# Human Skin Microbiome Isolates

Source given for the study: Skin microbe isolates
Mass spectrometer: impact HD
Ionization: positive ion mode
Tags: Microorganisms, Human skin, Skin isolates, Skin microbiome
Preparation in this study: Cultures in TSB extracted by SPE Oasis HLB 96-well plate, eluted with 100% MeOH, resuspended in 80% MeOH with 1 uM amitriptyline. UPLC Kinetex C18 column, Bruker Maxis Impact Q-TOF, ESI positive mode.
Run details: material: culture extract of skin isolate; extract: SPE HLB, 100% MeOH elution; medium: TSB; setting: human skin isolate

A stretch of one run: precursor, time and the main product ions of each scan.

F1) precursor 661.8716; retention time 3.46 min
70.0291 8.9 | 86.0629 6.7 | 120.0512 5.0 | 148.0349 4.5 | 197.1086 6.7 | 199.0884 4.3 | 245.0969 100.0 | 246.1012 9.3 | 263.1225 6.3 | 296.1842 4.9 | 298.1631 12.0 | 342.1725 8.1 | 355.1522 4.7 | 360.1819 7.2 | 397.2380 17.1 | 398.2385 5.1 | 455.2605 8.3 | 496.3073 19.7 | 497.3106 5.5 | 583.3237 19.5 | 584.3278 9.9 | 593.3671 4.8

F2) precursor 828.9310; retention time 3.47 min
115.0574 6.6 | 198.1040 4.2 | 209.0717 4.9 | 226.1010 18.2 | 244.1131 28.7 | 245.1134 4.9 | 323.1602 7.1 | 341.1717 100.0 | 342.1738 19.3 | 395.2206 6.6 | 406.2015 8.2 | 434.1979 19.0 | 435.2009 5.5 | 436.2503 5.5 | 488.2496 4.2 | 526.2656 11.4 | 531.2536 8.2 | 616.3447 4.9 | 644.3418 9.0 | 645.3423 9.7 | 673.3383 21.7 | 674.3425 10.3

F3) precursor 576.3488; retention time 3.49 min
70.0294 19.9 | 86.0634 26.7 | 155.0578 22.0 | 183.1266 24.7 | 229.1365 25.5 | 231.1540 23.8 | 358.1671 15.4 | 372.1644 17.9 | 390.7187 15.8 | 391.2210 15.9 | 404.7174 41.0 | 405.2213 24.9 | 420.1991 25.5 | 420.6997 17.1 | 429.7014 15.6 | 447.2675 15.5 | 499.7373 100.0 | 500.2392 49.5 | 522.7415 36.4 | 523.2441 15.6 | 535.2568 27.7 | 535.7610 15.3

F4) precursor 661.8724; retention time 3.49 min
70.0294 25.7 | 86.0629 10.2 | 120.0521 15.4 | 155.0571 13.0 | 169.1106 10.7 | 171.0533 18.1 | 183.1268 13.7 | 189.0651 16.4 | 199.0883 14.6 | 229.1374 20.0 | 245.0974 100.0 | 246.0993 10.5 | 263.1241 30.2 | 296.1855 11.9 | 298.1636 13.0 | 342.1737 11.0 | 360.1817 24.5 | 397.2367 17.6 | 427.2653 8.9 | 455.2578 13.0 | 496.3080 16.4 | 583.3240 21.8

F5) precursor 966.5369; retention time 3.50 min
263.1239 18.1 | 360.1825 100.0 | 361.1855 22.3 | 381.2049 5.7 | 409.2016 17.9 | 480.2775 5.5 | 508.2734 20.0 | 509.2774 5.8 | 607.3453 6.5

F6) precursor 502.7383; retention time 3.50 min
120.0523 68.5 | 121.0560 10.5 | 287.1252 10.5 | 323.1562 9.8 | 358.6594 21.3 | 359.1613 11.0 | 371.6656 11.7 | 380.6721 14.9 | 396.6935 13.1 | 397.1946 13.5 | 407.1870 52.8 | 407.6882 28.7 | 408.1902 10.1 | 420.1979 19.9 | 420.6961 12.0 | 429.2005 84.7 | 429.7021 55.1 | 430.2019 15.2 | 474.1981 10.0 | 480.7245 21.4 | 481.2264 11.3 | 502.7385 100.0

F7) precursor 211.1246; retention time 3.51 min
70.0298 82.8 | 72.0053 8.8 | 86.0630 30.5 | 98.0281 83.3 | 104.9848 14.8 | 110.0300 10.0 | 114.0630 57.4 | 122.9937 6.4 | 125.0413 10.5 | 126.0513 9.0 | 127.0556 10.0 | 137.0446 9.7 | 138.1012 100.0 | 148.9868 10.5 | 150.9453 7.5 | 153.0391 14.9 | 154.0494 89.0 | 155.0559 14.5 | 155.1272 19.4 | 166.9982 6.6 | 183.1267 52.5 | 211.1261 82.7

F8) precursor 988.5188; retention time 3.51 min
120.0526 1.4 | 189.0666 2.3 | 263.1245 7.3 | 360.1826 34.4 | 361.1860 8.8 | 409.2006 3.7 | 480.2766 2.1 | 508.2716 5.4 | 509.2745 1.8 | 607.3456 2.2 | 841.4473 2.5 | 842.4483 1.4 | 944.4869 2.3 | 960.4570 10.6 | 961.4620 5.4 | 962.4582 2.3 | 988.5182 100.0

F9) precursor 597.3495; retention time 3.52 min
70.0289 28.6 | 86.0631 35.9 | 101.0398 25.4 | 116.0411 64.6 | 120.0518 33.3 | 129.0736 24.0 | 197.1096 25.2 | 199.0852 20.6 | 226.0995 37.8 | 227.0843 61.1 | 242.1314 28.6 | 263.1223 25.2 | 296.1825 24.8 | 298.1637 60.2 | 342.1726 48.5 | 397.2374 82.0 | 398.2420 29.2 | 455.2591 42.2 | 496.3094 100.0 | 497.3124 33.5 | 583.3210 33.6 | 593.3645 26.7

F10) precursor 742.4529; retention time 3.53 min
127.0587 20.5 | 155.0572 50.3 | 183.1277 79.5 | 211.1252 100.0 | 212.1281 11.3 | 217.1147 13.4 | 231.1529 31.4 | 245.1116 14.1 | 284.1262 24.0 | 302.1373 21.5 | 324.2166 40.5 | 370.2043 11.6 | 371.2009 14.9 | 399.1956 27.7 | 441.3010 74.3 | 442.3044 21.3 | 484.2877 24.1 | 512.2826 26.5 | 597.3756 16.1 | 625.3710 24.8 | 626.3734 11.3 | 742.4518 28.1

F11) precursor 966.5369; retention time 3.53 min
263.1240 16.3 | 360.1823 100.0 | 361.1850 22.0 | 381.2048 5.2 | 409.2009 16.5 | 480.2770 4.6 | 508.2731 18.9 | 509.2768 6.1 | 607.3437 7.3

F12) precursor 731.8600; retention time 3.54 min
70.0288 8.3 | 120.0519 4.3 | 166.0630 8.3 | 209.0732 4.5 | 217.1151 13.7 | 226.1373 21.0 | 245.1109 4.2 | 263.1236 100.0 | 264.1270 17.6 | 326.1604 4.8 | 340.1231 8.7 | 459.2003 4.8 | 714.3837 13.3 | 715.3864 6.0

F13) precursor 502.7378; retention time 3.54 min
70.0296 43.3 | 120.0519 78.2 | 129.0747 19.0 | 167.0584 92.4 | 183.1269 35.0 | 205.0783 15.6 | 263.1246 18.9 | 266.0977 55.9 | 302.1370 100.0 | 351.1938 80.7 | 379.1876 24.3 | 380.6742 16.3 | 396.6928 20.0 | 407.1873 45.9 | 407.6895 24.5 | 420.1988 54.9 | 420.7017 22.3 | 429.2014 82.3 | 429.7044 38.9 | 480.7271 25.1 | 498.7265 16.5 | 502.7392 79.1

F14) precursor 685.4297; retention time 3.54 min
70.0292 20.9 | 86.0628 45.3 | 183.1276 86.1 | 185.1434 60.3 | 211.1245 100.0 | 212.1274 12.1 | 213.1403 24.1 | 217.1158 29.9 | 229.1370 21.5 | 231.1529 61.7 | 245.1124 52.3 | 324.2165 43.1 | 342.1711 21.2 | 404.7187 16.5 | 441.3013 55.1 | 442.3045 15.5 | 455.2607 22.4 | 461.2636 12.5 | 462.2681 11.9 | 510.7996 22.6 | 511.3013 19.5 | 685.4283 17.5

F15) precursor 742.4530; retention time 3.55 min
70.0292 14.8 | 127.0589 26.1 | 155.0568 52.4 | 169.1105 29.5 | 183.1277 81.8 | 211.1251 100.0 | 217.1152 15.3 | 229.1370 24.1 | 231.1529 30.8 | 245.1118 14.6 | 284.1252 23.7 | 302.1377 18.6 | 324.2168 38.8 | 338.1238 14.9 | 371.2009 14.5 | 399.1956 23.5 | 441.3010 66.8 | 442.3041 18.2 | 484.2881 22.4 | 512.2843 24.3 | 625.3704 23.1 | 742.4510 24.3

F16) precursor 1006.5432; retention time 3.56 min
266.0980 9.5 | 302.1371 62.5 | 303.1404 11.0 | 327.1924 7.2 | 351.1932 51.5 | 352.1970 11.4 | 379.1890 53.4 | 380.1927 10.1 | 382.1326 6.7 | 416.1856 31.1 | 417.1880 7.1 | 450.2657 32.1 | 451.2695 7.5 | 478.2613 100.0 | 479.2646 26.5 | 529.2742 6.4 | 591.3488 31.5 | 592.3510 11.2 | 660.3752 5.3 | 705.3944 15.6 | 706.3964 7.2 | 989.5169 6.2

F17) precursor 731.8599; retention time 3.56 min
70.0290 7.7 | 120.0521 4.3 | 129.0743 5.3 | 166.0629 13.4 | 169.1103 5.1 | 209.0726 4.7 | 217.1150 18.8 | 226.1361 22.0 | 245.1107 4.2 | 263.1238 100.0 | 264.1272 15.2 | 326.1614 6.1 | 340.1232 9.1 | 377.0057 7.0 | 392.1736 4.7 | 487.1951 5.5 | 622.0251 12.7 | 644.0099 10.2 | 714.3829 12.8 | 715.3825 7.2

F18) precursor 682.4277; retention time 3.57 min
70.0290 29.6 | 86.0627 55.5 | 183.1284 49.1 | 185.1433 82.8 | 211.1244 69.1 | 213.1392 44.0 | 217.0621 19.5 | 229.1371 80.9 | 231.1522 100.0 | 245.1128 32.5 | 324.2156 28.5 | 404.7197 23.1 | 441.3012 60.0 | 442.3021 19.4 | 455.2599 19.9 | 461.2640 28.9 | 462.2702 28.0 | 496.8015 20.3 | 510.7981 53.9 | 511.3023 47.0 | 567.3416 33.6 | 567.8425 32.3

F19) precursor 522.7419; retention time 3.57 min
70.0293 11.5 | 136.0489 23.1 | 159.0677 100.0 | 160.0729 11.8 | 301.1420 26.8 | 323.6555 25.3 | 324.1562 12.8 | 336.6630 44.6 | 337.1669 13.7 | 358.1661 28.5 | 358.6663 11.7 | 372.1649 20.3 | 372.6573 52.8 | 373.1582 27.1 | 381.1712 60.2 | 381.6713 23.4 | 393.1536 14.8 | 429.6994 82.5 | 430.2015 40.1 | 474.6899 14.6 | 475.1895 14.3 | 522.7404 96.2

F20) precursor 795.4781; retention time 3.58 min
70.0291 28.0 | 86.0631 46.7 | 169.1105 27.4 | 183.1278 46.2 | 199.0874 39.0 | 209.0728 33.1 | 211.1255 60.8 | 227.0842 35.1 | 231.1526 97.2 | 280.1515 67.9 | 308.1489 32.4 | 324.2169 29.1 | 326.1601 47.6 | 393.2429 46.9 | 421.2387 30.8 | 439.2495 38.9 | 441.3013 63.5 | 478.2618 32.1 | 680.3940 36.7 | 680.8935 26.9 | 737.4374 25.8 | 795.4769 100.0

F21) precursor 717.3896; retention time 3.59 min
169.1104 22.3 | 197.1075 6.9 | 245.0968 100.0 | 246.1004 12.7 | 292.1169 7.3 | 310.1283 17.1 | 342.1714 11.6 | 381.2046 29.7 | 382.2079 6.6 | 409.2013 61.2 | 410.2036 16.8 | 455.2597 15.5 | 472.2868 7.4 | 480.2776 12.9 | 508.2723 51.5 | 509.2754 16.1 | 555.3287 6.5 | 583.3224 51.6 | 584.3249 20.8 | 607.3444 13.5 | 608.3474 7.1 | 682.3923 8.0

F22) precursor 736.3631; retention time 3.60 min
169.1099 5.2 | 310.1282 3.6 | 381.2042 4.9 | 409.2012 9.3 | 508.2722 4.1 | 536.2789 4.9 | 600.3112 8.8 | 600.8081 5.1 | 614.3066 7.5 | 614.8094 4.3 | 622.0306 8.7 | 623.3159 4.3 | 630.3207 6.3 | 630.8224 5.5 | 644.0122 8.7 | 671.8409 6.7 | 672.3444 4.5 | 714.3510 4.1 | 727.3508 3.8 | 727.8566 5.0 | 728.3521 3.8 | 736.3622 100.0

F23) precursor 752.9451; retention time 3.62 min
263.1242 32.9 | 264.1277 5.8 | 360.1824 100.0 | 361.1844 23.8 | 638.3522 4.3 | 751.4363 5.6

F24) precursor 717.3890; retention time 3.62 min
70.0289 13.4 | 86.0627 10.3 | 120.0524 9.1 | 169.1113 18.1 | 189.0661 24.6 | 245.0963 100.0 | 246.0990 14.8 | 268.1882 8.0 | 296.1833 10.2 | 310.1299 18.8 | 342.1691 13.7 | 381.2046 30.0 | 409.2008 64.7 | 410.2043 12.0 | 455.2588 20.5 | 480.2773 12.2 | 508.2739 50.4 | 509.2764 16.4 | 555.3262 7.6 | 583.3209 42.6 | 584.3234 18.8 | 607.3455 15.8

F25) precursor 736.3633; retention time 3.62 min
70.0293 18.7 | 86.0266 13.9 | 86.0623 18.3 | 120.0527 22.2 | 127.0600 11.9 | 130.9741 31.7 | 136.0486 12.5 | 148.9873 10.5 | 169.1110 13.1 | 189.0665 22.1 | 226.1028 10.8 | 263.1231 32.3 | 377.0099 21.5 | 381.2026 11.0 | 386.0150 12.0 | 409.2004 15.8 | 600.3137 11.1 | 622.0295 59.2 | 623.3157 10.2 | 644.0125 46.2 | 645.0194 13.5 | 736.3621 100.0

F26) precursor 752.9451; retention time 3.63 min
263.1240 38.0 | 264.1284 6.6 | 360.1823 100.0 | 361.1856 25.1 | 638.3479 4.5 | 751.4373 5.8

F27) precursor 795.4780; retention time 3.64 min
70.0296 34.0 | 86.0627 71.7 | 120.0518 31.0 | 169.1109 35.3 | 183.1276 49.6 | 189.0672 55.6 | 199.0869 56.0 | 211.1255 64.3 | 227.0838 32.1 | 231.1532 100.0 | 263.1248 42.7 | 280.1506 71.8 | 324.2187 34.3 | 326.1603 51.0 | 393.2424 46.6 | 421.2351 29.5 | 439.2497 33.4 | 441.3006 68.2 | 478.2613 28.7 | 496.2719 34.9 | 680.8918 31.1 | 795.4744 72.2

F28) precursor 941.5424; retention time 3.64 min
136.0495 55.8 | 155.0570 15.1 | 181.0750 31.6 | 183.1260 16.5 | 197.1073 21.4 | 211.1246 22.2 | 231.1537 14.1 | 275.0903 18.2 | 292.1163 100.0 | 293.1192 14.5 | 324.2162 15.4 | 421.1625 67.5 | 422.1702 15.7 | 441.3017 47.9 | 615.8723 16.6 | 617.2933 20.8 | 730.3817 21.6 | 730.9542 24.9 | 731.4492 16.4 | 825.9600 17.1 | 826.4589 19.4 | 941.5399 54.7

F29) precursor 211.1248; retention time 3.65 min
70.0294 50.5 | 72.0085 10.0 | 86.0628 12.5 | 92.9861 9.2 | 98.0283 55.0 | 111.9976 10.9 | 114.0255 6.6 | 114.0614 34.8 | 126.0486 5.0 | 130.9740 8.4 | 138.1011 69.8 | 139.0999 4.9 | 148.9874 5.0 | 153.0423 15.1 | 154.0485 100.0 | 155.0550 5.2 | 155.1308 10.3 | 165.1141 5.7 | 166.1012 9.5 | 183.1275 34.6 | 194.0991 8.9 | 211.1252 79.6

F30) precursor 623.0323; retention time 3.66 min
287.9336 5.1 | 289.9295 8.7 | 290.9126 5.3 | 291.9250 5.4 | 311.9362 4.3 | 331.9431 14.7 | 333.9408 4.5 | 351.9514 8.9 | 353.9439 4.7 | 373.9554 5.5 | 393.9625 26.5 | 395.9575 4.5 | 413.9704 16.1 | 415.9654 13.9 | 455.9819 23.5 | 457.9795 7.3 | 475.9895 25.4 | 477.9851 37.6 | 540.0032 100.0 | 541.0065 8.4 | 558.0139 33.8 | 623.0315 83.3
